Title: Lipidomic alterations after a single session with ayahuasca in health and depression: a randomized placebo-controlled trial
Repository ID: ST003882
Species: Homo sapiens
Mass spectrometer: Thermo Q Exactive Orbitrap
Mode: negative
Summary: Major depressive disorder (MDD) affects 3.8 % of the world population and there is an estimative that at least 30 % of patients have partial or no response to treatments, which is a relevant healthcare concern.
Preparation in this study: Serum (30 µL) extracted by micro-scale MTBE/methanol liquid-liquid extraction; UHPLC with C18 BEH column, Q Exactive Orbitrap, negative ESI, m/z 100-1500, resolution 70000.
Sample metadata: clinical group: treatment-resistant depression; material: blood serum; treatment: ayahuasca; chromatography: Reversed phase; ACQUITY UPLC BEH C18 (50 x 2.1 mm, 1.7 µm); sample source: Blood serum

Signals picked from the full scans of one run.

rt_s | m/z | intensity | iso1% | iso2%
105 | 365.8887 | 8.4e4 | - | -
106 | 172.9500 | 1.0e5 | - | -
106 | 442.8666 | 9.3e4 | - | -
106 | 214.9686 | 8.9e4 | - | -
106 | 274.8794 | 7.1e4 | - | -
107 | 287.9115 | 1.9e5 | - | -
107 | 336.8938 | 6.8e4 | - | -
107 | 172.9517 | 6.8e4 | - | -
107 | 364.9284 | 6.6e4 | - | -
107 | 334.8966 | 1.7e5 | - | -
107 | 442.2656 | 8.5e4 | - | -
107 | 392.8511 | 7.4e4 | - | -
108 | 129.0194 | 8.3e4 | - | -
109 | 366.8860 | 1.8e5 | 22 | -
109 | 817.2019 | 1.0e5 | - | -
109 | 352.8570 | 6.8e4 | - | -
110 | 355.9779 | 3.9e5 | - | -
110 | 373.8976 | 1.3e5 | - | -
110 | 572.8053 | 1.2e5 | 46 | -
110 | 372.8656 | 9.8e4 | - | -
110 | 172.9656 | 8.0e4 | - | -
110 | 406.9362 | 6.9e4 | - | -
110 | 251.2016 | 6.7e4 | - | -
110 | 470.2787 | 8.3e4 | - | -
111 | 257.1032 | 6.5e4 | - | -
112 | 147.9630 | 1.8e5 | - | -
112 | 163.0765 | 7.2e4 | - | -
113 | 146.9605 | 1.5e5 | - | -
113 | 146.9193 | 6.7e4 | - | -
113 | 144.0276 | 2.3e5 | - | -
113 | 881.2139 | 1.1e5 | - | -
113 | 176.9837 | 9.3e4 | - | -
113 | 118.0411 | 8.9e4 | - | -
113 | 434.9409 | 7.1e4 | - | -
113 | 239.0960 | 6.8e4 | - | -
113 | 194.9886 | 6.8e4 | - | -
113 | 122.0248 | 6.7e4 | - | -
114 | 320.9970 | 3.3e5 | - | -
114 | 440.9490 | 3.3e5 | - | -
114 | 500.9160 | 2.9e5 | - | -
114 | 197.9632 | 2.7e5 | - | -
114 | 127.9965 | 2.6e5 | - | -
114 | 403.0001 | 2.5e5 | - | -
114 | 255.9603 | 2.2e5 | 24 | -
114 | 282.9482 | 2.2e5 | - | -
114 | 556.8571 | 1.8e5 | - | -
114 | 362.9819 | 1.2e5 | - | -
114 | 280.9794 | 1.2e5 | - | -
114 | 582.9195 | 1.1e5 | - | -
114 | 578.8927 | 9.5e4 | - | -
114 | 364.9512 | 9.1e4 | - | -
114 | 358.8916 | 9.1e4 | - | -
114 | 485.0031 | 9.0e4 | - | -
114 | 616.8233 | 7.1e4 | - | -
114 | 198.9755 | 7.0e4 | - | -
114 | 283.1551 | 6.8e4 | - | -
115 | 143.9913 | 4.2e5 | - | -
115 | 381.0091 | 4.2e5 | - | -
115 | 373.0105 | 4.1e5 | - | -
115 | 200.9451 | 3.9e5 | - | -
115 | 209.0043 | 3.7e5 | - | -
115 | 496.8901 | 2.6e5 | 31 | -
115 | 551.0321 | 2.6e5 | - | -
115 | 181.0095 | 2.0e5 | - | -
115 | 463.0122 | 1.9e5 | - | -
115 | 263.0127 | 1.7e5 | - | -
115 | 194.9399 | 1.7e5 | - | -
115 | 500.9700 | 1.6e5 | - | -
115 | 522.9519 | 1.5e5 | - | -
115 | 455.0139 | 1.3e5 | - | -
115 | 474.9079 | 1.1e5 | - | -
115 | 168.0027 | 7.5e4 | - | -
115 | 344.9300 | 6.6e4 | - | -
116 | 478.9341 | 3.1e5 | 24 | -
116 | 345.0155 | 2.1e5 | - | -
116 | 301.2172 | 1.7e5 | - | -
116 | 174.0020 | 1.0e5 | - | -
116 | 202.0263 | 7.2e4 | - | -
116 | 230.0282 | 1.7e5 | - | -
116 | 396.8764 | 1.3e5 | - | -
116 | 382.9152 | 6.8e4 | - | -
117 | 146.9600 | 1.6e5 | - | -
117 | 146.9182 | 7.1e4 | - | -
118 | 231.1753 | 1.4e5 | - | -
118 | 146.9611 | 1.3e5 | - | -
118 | 374.9488 | 7.7e4 | - | -
119 | 146.9720 | 1.5e5 | - | -
119 | 172.9646 | 8.0e4 | - | -
119 | 261.1344 | 7.0e4 | - | -
119 | 144.0277 | 1.6e5 | - | -
119 | 475.8535 | 6.6e4 | - | -
120 | 275.9713 | 7.0e4 | - | -
121 | 489.2777 | 3.4e5 | 38 | -
121 | 654.8081 | 9.9e4 | - | -
121 | 131.0614 | 7.0e4 | - | -
123 | 247.1703 | 2.0e5 | - | -
125 | 172.9500 | 8.0e4 | - | -
126 | 435.8609 | 1.3e5 | - | -
126 | 253.1444 | 7.1e4 | - | -
127 | 294.9426 | 7.5e4 | - | -
127 | 128.0047 | 6.7e4 | - | -
129 | 328.9589 | 2.6e5 | - | -
129 | 314.8734 | 1.1e5 | - | -
130 | 283.1916 | 7.0e4 | - | -
130 | 431.2284 | 6.6e4 | - | -
131 | 172.9648 | 8.5e4 | - | -
131 | 131.0350 | 8.5e4 | - | -
131 | 470.2791 | 7.8e4 | - | -
131 | 235.9209 | 7.0e4 | - | -
132 | 309.2049 | 1.2e5 | - | -
132 | 323.1896 | 8.9e4 | - | -
132 | 356.2807 | 6.8e4 | - | -
133 | 129.0194 | 9.5e4 | - | -
133 | 357.1918 | 6.6e4 | - | -
134 | 172.1061 | 6.8e4 | - | -
135 | 172.9656 | 9.7e4 | - | -
135 | 409.2358 | 9.0e4 | - | -
135 | 313.1654 | 8.2e4 | - | -
136 | 334.9928 | 9.6e4 | - | -
136 | 436.8584 | 9.0e4 | - | -
136 | 235.9209 | 7.5e4 | - | -
136 | 139.0232 | 7.2e4 | - | -
136 | 408.8793 | 6.5e4 | - | -
137 | 136.9360 | 8.6e4 | - | -
138 | 330.9018 | 1.3e5 | - | -
138 | 467.3121 | 1.5e5 | - | -
138 | 255.1238 | 7.9e4 | - | -
139 | 144.0278 | 1.2e5 | - | -
139 | 270.9350 | 1.0e5 | - | -
140 | 140.9725 | 1.4e5 | - | -
141 | 470.8851 | 6.7e4 | - | -
141 | 339.2902 | 8.5e4 | - | -
141 | 257.1031 | 7.1e4 | - | -
142 | 141.0264 | 6.9e4 | - | -
142 | 294.1791 | 6.6e4 | - | -
143 | 123.0564 | 6.9e4 | - | -
144 | 330.9558 | 1.3e5 | - | -
144 | 431.2283 | 8.5e4 | - | -
144 | 333.2286 | 7.2e4 | - | -
145 | 307.1222 | 1.5e5 | - | -
145 | 512.8385 | 1.5e5 | 28 | -
147 | 140.9738 | 9.6e4 | - | -
147 | 357.9747 | 6.6e4 | - | -
148 | 470.8280 | 8.0e4 | - | -
149 | 335.2204 | 2.6e5 | - | -
149 | 349.2052 | 2.4e5 | 21 | -
149 | 470.2793 | 1.1e5 | - | -
149 | 537.3465 | 1.0e5 | - | -
149 | 452.2942 | 8.9e4 | - | -
150 | 293.9454 | 1.2e5 | - | -
150 | 408.8789 | 7.2e4 | - | -
150 | 146.9609 | 1.1e5 | - | -
150 | 306.0265 | 8.3e4 | - | -
151 | 165.0192 | 8.2e4 | - | -
151 | 452.8727 | 7.6e4 | - | -
151 | 345.1553 | 7.4e4 | - | -
151 | 231.9434 | 6.8e4 | - | -
152 | 172.9655 | 8.9e4 | - | -
153 | 117.0194 | 8.0e4 | - | -
154 | 375.8940 | 1.9e5 | - | -
154 | 355.0106 | 8.2e4 | - | -
154 | 116.0798 | 7.2e4 | - | -
154 | 285.2073 | 6.8e4 | - | -
156 | 311.9016 | 3.9e5 | - | -
157 | 550.7689 | 7.1e4 | - | -
158 | 167.0713 | 6.9e4 | - | -
158 | 392.9062 | 3.5e5 | - | -
158 | 360.8789 | 6.7e4 | - | -
158 | 291.1967 | 6.6e4 | - | -
159 | 274.8795 | 8.3e4 | - | -
160 | 293.8911 | 3.8e5 | - | -
160 | 385.2359 | 1.2e5 | - | -
161 | 431.8351 | 7.1e4 | - | -
161 | 229.1080 | 7.0e4 | - | -
163 | 415.8870 | 7.3e4 | - | -
164 | 141.0114 | 2.8e5 | - | -
164 | 146.9601 | 1.5e5 | - | -
164 | 141.0621 | 1.3e5 | - | -
165 | 111.0200 | 6.6e4 | - | -
166 | 628.7459 | 6.8e4 | - | -
167 | 332.8839 | 1.3e5 | - | -
167 | 401.2179 | 8.1e4 | - | -
167 | 275.9712 | 6.7e4 | - | -
167 | 372.8652 | 1.5e5 | - | -
167 | 431.3013 | 9.8e4 | - | -
167 | 172.9502 | 8.8e4 | - | -
167 | 392.8508 | 6.9e4 | - | -
168 | 430.8355 | 1.8e5 | - | -
168 | 225.1132 | 7.8e4 | - | -
169 | 141.0110 | 2.7e5 | - | -
169 | 146.9603 | 1.3e5 | - | -
169 | 140.9726 | 1.3e5 | - | -
170 | 357.9745 | 7.9e4 | - | -
170 | 508.8126 | 1.2e5 | - | -
170 | 215.1652 | 6.6e4 | - | -
172 | 494.8280 | 1.1e5 | - | -
173 | 376.8910 | 1.2e5 | - | -
174 | 238.9941 | 7.0e4 | - | -
176 | 146.9601 | 1.2e5 | - | -
177 | 572.8055 | 1.4e5 | - | -
178 | 453.1980 | 7.6e4 | - | -
178 | 290.8835 | 6.9e4 | - | -
178 | 443.2396 | 6.8e4 | - | -
181 | 141.0111 | 2.6e5 | - | -
181 | 172.9503 | 8.7e4 | - | -
181 | 350.8501 | 7.6e4 | - | -
181 | 154.9951 | 6.7e4 | - | -
181 | 312.8988 | 2.9e5 | - | -
181 | 294.8883 | 2.4e5 | - | -
181 | 371.8683 | 2.2e5 | - | -
182 | 524.2780 | 1.3e5 | - | -
182 | 140.9725 | 1.2e5 | - | -
182 | 387.2025 | 6.7e4 | - | -
183 | 315.9273 | 3.9e5 | - | -
183 | 448.8461 | 1.1e5 | - | -
183 | 299.1498 | 7.3e4 | - | -
184 | 173.0454 | 8.1e4 | - | -
184 | 432.8323 | 7.2e4 | - | -
184 | 141.0114 | 2.5e5 | - | -
185 | 141.0625 | 1.1e5 | - | -
186 | 352.8571 | 7.9e4 | - | -
187 | 329.2487 | 2.5e5 | - | -
187 | 547.8627 | 9.7e4 | - | -
187 | 444.8635 | 8.4e4 | - | -
189 | 217.0122 | 1.6e5 | - | -
189 | 330.2520 | 7.4e4 | - | -
190 | 337.1426 | 2.6e5 | 18 | 36
190 | 347.1715 | 2.4e5 | 28 | -
190 | 393.9042 | 1.8e5 | - | -
190 | 146.9600 | 1.3e5 | - | -
190 | 364.9281 | 1.2e5 | - | -
190 | 251.1482 | 7.8e4 | - | -
190 | 141.0114 | 2.4e5 | - | -
190 | 396.1462 | 7.3e4 | - | -
191 | 141.0250 | 9.8e4 | - | -
191 | 153.0921 | 6.5e4 | - | -
192 | 216.9156 | 9.0e4 | - | -
192 | 136.0165 | 7.2e4 | - | -
192 | 172.9656 | 7.0e4 | - | -
192 | 147.0137 | 6.7e4 | - | -
193 | 415.2336 | 6.5e4 | - | -
194 | 382.0126 | 1.3e5 | - | -
194 | 134.8652 | 7.6e4 | - | -
194 | 272.9228 | 6.9e4 | - | -
194 | 471.8828 | 6.7e4 | - | -
195 | 500.2781 | 1.8e5 | - | -
195 | 490.8731 | 1.2e5 | - | -
196 | 216.9944 | 3.4e5 | - | -
196 | 472.9168 | 1.4e5 | - | -
196 | 125.9000 | 1.2e5 | - | -
196 | 255.1238 | 6.7e4 | - | -
196 | 470.2797 | 1.2e5 | - | -
196 | 468.8367 | 8.8e4 | - | -
196 | 450.8809 | 7.7e4 | - | -
196 | 155.0083 | 6.6e4 | - | -
197 | 408.8696 | 1.9e5 | - | -
197 | 217.0893 | 1.8e5 | - | -
197 | 433.9550 | 1.4e5 | - | -
197 | 229.0447 | 8.5e4 | - | -
198 | 217.0174 | 1.7e5 | - | -
198 | 434.9318 | 1.2e5 | - | -
198 | 229.1078 | 6.6e4 | - | -
198 | 330.8926 | 3.2e5 | - | -
198 | 213.1134 | 8.2e4 | - | -
198 | 327.1807 | 8.1e4 | - | -
198 | 127.9966 | 6.7e4 | - | -
198 | 251.1482 | 6.6e4 | - | -
199 | 532.9814 | 1.9e5 | - | -
199 | 217.0858 | 1.8e5 | - | -
199 | 171.0663 | 8.9e4 | - | -
199 | 145.0870 | 8.2e4 | - | -
199 | 211.0978 | 7.0e4 | - | -
200 | 217.0123 | 3.2e5 | - | -
200 | 267.2330 | 2.4e5 | - | -
200 | 412.8951 | 2.0e5 | - | -
200 | 470.8292 | 8.1e4 | - | -
200 | 259.1190 | 7.5e4 | - | -
200 | 167.0713 | 7.5e4 | - | -
200 | 253.1444 | 7.4e4 | - | -
200 | 510.9179 | 7.4e4 | - | -
201 | 201.0146 | 1.1e5 | - | -
201 | 271.9255 | 7.9e4 | - | -
201 | 367.8857 | 7.2e4 | - | -
201 | 216.9819 | 7.2e4 | - | -
201 | 301.0019 | 7.6e4 | - | -
201 | 387.2021 | 7.0e4 | - | -
201 | 283.1915 | 6.9e4 | - | -
201 | 301.0775 | 6.8e4 | - | -
202 | 287.9115 | 3.6e5 | - | -
202 | 125.9001 | 1.1e5 | - | -
202 | 136.9359 | 8.2e4 | - | -
202 | 225.1496 | 6.9e4 | - | -
203 | 209.9341 | 2.1e5 | - | -
203 | 204.0264 | 1.9e5 | - | -
203 | 316.9123 | 1.1e5 | - | -
203 | 211.9313 | 9.1e4 | - | -
203 | 418.9544 | 8.2e4 | - | -
203 | 478.9836 | 7.7e4 | - | -
204 | 318.9950 | 3.6e5 | - | -
204 | 360.9766 | 2.8e5 | - | -
204 | 390.9138 | 2.8e5 | - | -
204 | 469.8853 | 2.6e5 | - | -
204 | 365.0315 | 2.3e5 | - | -
204 | 269.0131 | 2.0e5 | - | -
204 | 224.9928 | 1.7e5 | - | -
204 | 614.9842 | 1.6e5 | - | -
204 | 380.0052 | 1.3e5 | - | -
204 | 568.9478 | 1.1e5 | - | -
204 | 468.3082 | 1.0e5 | - | -
204 | 358.9517 | 7.9e4 | - | -
204 | 139.0231 | 7.4e4 | - | -
204 | 368.9029 | 7.2e4 | - | -
204 | 364.9874 | 7.1e4 | - | -
204 | 373.8975 | 3.5e5 | - | -
204 | 375.9956 | 3.3e5 | 23 | -
204 | 441.0178 | 3.2e5 | 27 | -
204 | 174.9924 | 3.0e5 | - | -
204 | 379.0038 | 3.0e5 | - | -
204 | 344.9990 | 2.8e5 | - | -
204 | 538.9984 | 2.1e5 | - | -
204 | 517.0038 | 1.9e5 | - | -
204 | 451.8752 | 1.5e5 | - | -
204 | 203.9827 | 1.4e5 | - | -
204 | 237.9504 | 1.1e5 | - | -
204 | 274.9620 | 1.0e5 | - | -
204 | 194.9818 | 9.6e4 | - | -
204 | 363.0080 | 7.2e4 | - | -
204 | 401.9994 | 6.9e4 | - | -
205 | 343.0370 | 3.3e5 | 27 | 30
205 | 476.9845 | 3.1e5 | 23 | -
205 | 314.9157 | 3.1e5 | - | -
205 | 189.0073 | 1.5e5 | - | -
205 | 412.9373 | 7.7e4 | - | -
206 | 141.0113 | 2.4e5 | - | -
206 | 203.9908 | 2.0e5 | - | -
206 | 428.9150 | 1.4e5 | - | -
206 | 157.0355 | 1.4e5 | - | -
206 | 301.0107 | 1.2e5 | - | -
206 | 140.9723 | 1.2e5 | - | -
206 | 219.9991 | 1.1e5 | - | -
206 | 178.9782 | 1.0e5 | - | -
206 | 276.9313 | 1.0e5 | - | -
206 | 173.0455 | 9.1e4 | - | -
206 | 300.0809 | 8.5e4 | - | -
206 | 320.9925 | 7.8e4 | - | -
206 | 501.0264 | 7.6e4 | - | -
207 | 176.9809 | 1.9e5 | - | -
207 | 330.9470 | 1.9e5 | - | -
207 | 222.9765 | 1.2e5 | - | -
207 | 184.0102 | 1.1e5 | - | -
207 | 354.9077 | 8.3e4 | - | -
207 | 127.0765 | 8.1e4 | - | -
207 | 309.0317 | 8.0e4 | - | -
207 | 319.9964 | 7.6e4 | - | -
207 | 492.9614 | 7.4e4 | - | -
207 | 111.0200 | 7.1e4 | - | -
207 | 194.9557 | 2.5e5 | - | -
207 | 336.9518 | 2.2e5 | 29 | -
207 | 302.9990 | 1.6e5 | - | -
207 | 412.9502 | 1.3e5 | - | -
207 | 194.9280 | 1.1e5 | - | -
207 | 315.9155 | 1.1e5 | - | -
207 | 188.9718 | 8.9e4 | - | -
207 | 286.9508 | 8.7e4 | - | -
207 | 178.9507 | 7.7e4 | - | -
207 | 229.0445 | 7.5e4 | - | -
207 | 220.0106 | 7.3e4 | - | -
207 | 279.0392 | 7.2e4 | - | -
208 | 476.2781 | 1.8e5 | - | -
208 | 467.3123 | 1.8e5 | - | -
208 | 256.9194 | 1.6e5 | - | -
208 | 188.0106 | 1.5e5 | - | -
208 | 392.8926 | 1.0e5 | - | -
208 | 159.0149 | 8.4e4 | - | -
208 | 452.8736 | 7.1e4 | - | -
209 | 295.9202 | 2.1e5 | - | -
209 | 216.9185 | 2.1e5 | - | -
209 | 201.0353 | 1.5e5 | - | -
209 | 457.9984 | 1.4e5 | - | -
209 | 418.9129 | 7.0e4 | - | -
209 | 217.0210 | 1.1e5 | - | -
209 | 471.8825 | 8.7e4 | - | -
209 | 216.9816 | 7.9e4 | - | -
209 | 426.8528 | 7.5e4 | - | -
209 | 231.0872 | 7.2e4 | - | -
209 | 402.9966 | 6.7e4 | - | -
209 | 200.9499 | 6.5e4 | - | -
210 | 400.9983 | 2.7e5 | - | -
210 | 238.9958 | 7.3e4 | - | -
211 | 314.9804 | 1.8e5 | - | -
211 | 347.8782 | 1.3e5 | - | -
211 | 187.1340 | 8.8e4 | - | -
211 | 285.2072 | 6.5e4 | - | -
212 | 264.9461 | 1.7e5 | - | -
212 | 146.9600 | 1.2e5 | - | -
212 | 141.0616 | 1.1e5 | - | -
212 | 149.0607 | 7.4e4 | - | -
212 | 122.0248 | 7.0e4 | - | -
212 | 289.9086 | 1.3e5 | - | -
212 | 414.8727 | 9.4e4 | - | -
